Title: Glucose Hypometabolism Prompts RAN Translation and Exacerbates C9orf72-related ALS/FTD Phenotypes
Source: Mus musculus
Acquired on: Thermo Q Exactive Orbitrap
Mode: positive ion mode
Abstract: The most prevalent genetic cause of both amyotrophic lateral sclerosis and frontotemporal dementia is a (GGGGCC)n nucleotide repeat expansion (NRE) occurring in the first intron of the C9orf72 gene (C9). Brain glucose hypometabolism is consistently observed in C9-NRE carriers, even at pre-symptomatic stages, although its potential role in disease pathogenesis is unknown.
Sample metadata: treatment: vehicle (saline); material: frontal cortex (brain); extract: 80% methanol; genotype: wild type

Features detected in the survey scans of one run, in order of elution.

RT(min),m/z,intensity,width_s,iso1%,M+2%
8.04,279.062,3.8e4,8,-,-
8.04,605.828,3.5e4,16,-,-
8.04,87.044,3.5e4,56,-,-
8.04,337.159,3.2e4,10,-,-
8.06,183.120,1.8e5,38,-,-
8.06,167.089,1.0e5,20,-,-
8.06,270.143,9.2e4,30,-,-
8.06,124.039,5.6e4,76,-,-
8.06,239.138,3.8e4,46,-,-
8.06,311.178,3.2e4,18,-,-
8.06,96.080,3.0e4,8,-,-
8.06,153.040,2.6e4,14,-,-
8.08,94.065,3.5e5,20,-,-
8.08,116.076,2.9e5,13,12,47
8.08,443.182,2.0e5,12,-,-
8.08,219.018,1.8e5,11,-,-
8.08,302.206,1.6e5,12,18,-
8.08,146.165,1.4e5,53,-,-
8.08,421.200,1.3e5,14,-,-
8.08,220.070,9.2e4,11,-,-
8.08,139.086,6.2e4,22,-,-
8.08,276.065,5.7e4,8,-,-
8.08,172.133,5.2e4,67,-,-
8.08,240.108,4.6e4,14,-,-
8.08,193.143,4.2e4,27,-,-
8.08,283.144,4.0e4,12,-,-
8.08,111.091,3.6e4,41,-,-
8.08,136.042,3.3e4,11,-,-
8.10,245.160,1.4e5,11,-,-
8.10,399.160,9.7e4,13,-,-
8.10,278.132,8.9e4,13,-,-
8.10,267.132,7.4e4,12,-,-
8.10,255.064,7.2e4,13,-,-
8.10,239.086,6.3e4,16,-,-
8.10,119.015,5.3e4,11,-,-
8.10,139.016,4.6e4,12,-,-
8.10,304.174,4.4e4,97,-,-
8.10,149.059,3.6e4,18,-,-
8.10,285.094,3.4e4,17,-,-
8.10,170.099,3.2e4,20,-,-
